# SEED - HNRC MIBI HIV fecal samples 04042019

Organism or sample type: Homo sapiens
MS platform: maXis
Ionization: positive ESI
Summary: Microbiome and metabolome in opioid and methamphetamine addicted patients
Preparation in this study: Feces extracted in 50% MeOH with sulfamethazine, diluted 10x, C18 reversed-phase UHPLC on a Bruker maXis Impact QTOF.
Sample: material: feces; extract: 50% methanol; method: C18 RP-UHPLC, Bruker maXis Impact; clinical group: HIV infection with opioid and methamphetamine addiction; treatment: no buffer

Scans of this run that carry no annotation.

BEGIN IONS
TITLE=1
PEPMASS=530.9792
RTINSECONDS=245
87.0459 19
89.0613 78
111.0461 15
131.0726 9
133.0890 83
137.0626 10
144.0798 10
155.0721 13
177.1171 29
180.1050 11
217.1101 18
243.1276 8
261.1368 23
305.1648 39
349.1924 54
393.2202 61
394.2232 11
429.2435 9
437.2484 85
438.2499 14
447.2552 8
465.2642 11
481.2756 100
482.2770 22
525.3021 79
526.3064 20
END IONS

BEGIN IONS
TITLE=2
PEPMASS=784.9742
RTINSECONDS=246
87.0458 13
89.0617 53
113.0620 5
131.0733 8
133.0887 100
137.0628 8
155.0739 6
175.1009 7
177.1162 41
199.1012 7
221.1431 8
239.1546 5
243.1270 5
261.1374 5
283.1823 5
287.1566 7
305.1659 9
331.1829 9
349.1928 14
375.2113 7
393.2217 13
419.2391 6
437.2465 16
481.2765 17
525.3044 16
569.3311 15
613.3584 12
657.3902 5
END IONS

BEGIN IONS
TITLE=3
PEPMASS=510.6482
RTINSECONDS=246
87.0450 13
89.0615 100
91.0550 13
97.0306 12
99.0471 11
102.0693 11
111.0460 18
113.0610 22
124.0817 13
126.0948 11
133.0887 86
137.0645 18
138.0943 15
140.0555 19
155.0719 21
156.0153 13
166.0923 19
171.0978 19
177.1162 23
180.1058 56
343.1701 11
361.2001 15
393.2189 11
396.3333 13
448.2716 19
449.2752 12
453.2733 12
481.2721 10
END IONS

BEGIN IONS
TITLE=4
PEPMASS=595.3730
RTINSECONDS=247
126.0955 2
166.0921 4
180.1083 2
285.1713 1
303.1819 2
343.1787 11
344.1862 27
345.1944 61
346.1975 14
347.2002 2
468.2677 4
469.2748 4
470.2840 100
471.2874 30
472.2899 4
593.3570 8
595.3728 69
END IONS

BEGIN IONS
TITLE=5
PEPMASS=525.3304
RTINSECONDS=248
73.0307 5
83.0528 8
87.0467 25
89.0628 100
95.0526 8
99.0477 14
102.0718 9
111.0480 14
113.0637 16
124.0818 9
126.0967 9
127.0422 5
131.0724 7
133.0902 91
134.0970 5
137.0659 14
151.0966 5
155.0766 10
166.0917 11
175.1022 6
177.1185 20
180.1087 21
195.1260 6
305.1699 8
327.2180 5
393.2213 5
437.2547 13
481.2808 12
END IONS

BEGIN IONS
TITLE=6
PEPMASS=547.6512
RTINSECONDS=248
87.0468 20
89.0628 92
95.0526 10
111.0474 12
131.0747 8
133.0903 100
137.0641 15
155.0753 13
177.1181 39
180.1075 9
195.1306 9
199.1033 9
217.1112 12
261.1402 21
287.1570 9
305.1696 25
349.1963 30
393.2259 48
394.2272 8
437.2525 53
438.2571 14
481.2806 70
482.2823 16
525.3087 56
526.3170 13
545.3069 15
545.6410 22
547.6479 66
END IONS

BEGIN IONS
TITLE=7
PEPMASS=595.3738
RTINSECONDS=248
126.0955 3
166.0922 6
180.1080 3
285.1699 1
303.1825 2
343.1792 4
344.1862 10
345.1945 72
346.1981 15
347.2005 2
468.2681 1
469.2741 1
470.2841 100
471.2876 30
472.2899 4
567.3061 1
593.3577 2
595.3730 63
END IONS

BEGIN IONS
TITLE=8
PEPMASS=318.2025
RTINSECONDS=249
70.9977 2
91.0572 25
92.0611 2
99.0222 4
100.0789 10
105.0731 2
115.0581 2
117.0735 16
120.0849 3
127.0544 45
128.0602 3
129.0740 15
130.0779 2
131.0899 20
132.0936 2
140.0575 100
141.0607 9
142.0535 4
143.0901 5
157.1063 15
158.1096 2
171.1010 28
172.1046 2
197.0990 14
214.1264 33
215.1292 3
252.1845 2
271.1545 6
END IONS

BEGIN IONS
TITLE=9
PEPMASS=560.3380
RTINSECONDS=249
87.0470 26
89.0628 83
95.0519 9
99.0469 9
111.0476 14
133.0905 100
134.0940 9
137.0636 13
144.0820 15
177.1173 35
180.1089 9
217.1114 17
221.1471 8
243.1292 11
261.1407 23
305.1691 34
349.1969 44
393.2255 51
394.2289 10
437.2534 74
438.2581 16
481.2794 92
482.2861 20
507.2952 8
525.3104 80
526.3134 18
END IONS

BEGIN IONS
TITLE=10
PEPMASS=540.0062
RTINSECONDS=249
87.0464 22
89.0626 91
90.0655 10
91.0505 9
111.0480 8
113.0648 8
131.0746 11
133.0907 100
134.0951 6
137.0647 8
155.0753 6
156.0163 8
157.0920 6
171.1010 6
175.1000 6
177.1195 27
180.1087 30
195.1306 8
239.1576 8
305.1720 7
310.1717 6
343.1795 7
361.2076 6
437.2507 7
448.2778 16
465.3084 9
481.2811 13
525.3108 10
END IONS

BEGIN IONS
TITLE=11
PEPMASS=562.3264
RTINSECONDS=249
87.0463 19
89.0624 77
95.0522 7
111.0480 11
113.0639 11
133.0901 100
144.0827 8
155.0749 10
177.1185 32
199.1047 7
217.1109 9
261.1396 16
287.1573 7
305.1690 23
349.1967 28
393.2253 33
394.2288 8
437.2546 42
438.2549 10
463.2691 8
481.2809 61
482.2825 13
525.3078 54
526.3144 17
559.9841 15
560.3167 17
560.6498 9
562.3232 72
END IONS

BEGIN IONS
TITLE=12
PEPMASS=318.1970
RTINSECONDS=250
70.9960 3
84.0459 2
91.0555 31
92.0590 2
99.0202 5
100.0771 12
115.0558 3
117.0714 17
120.0824 3
127.0522 50
128.0590 4
129.0718 15
130.0751 2
131.0875 22
132.0906 2
138.0395 4
140.0551 100
141.0583 9
142.0509 4
143.0877 6
157.1042 15
158.1070 2
171.0979 26
197.0957 14
214.1226 32
215.1258 3
252.1796 2
271.1494 6
END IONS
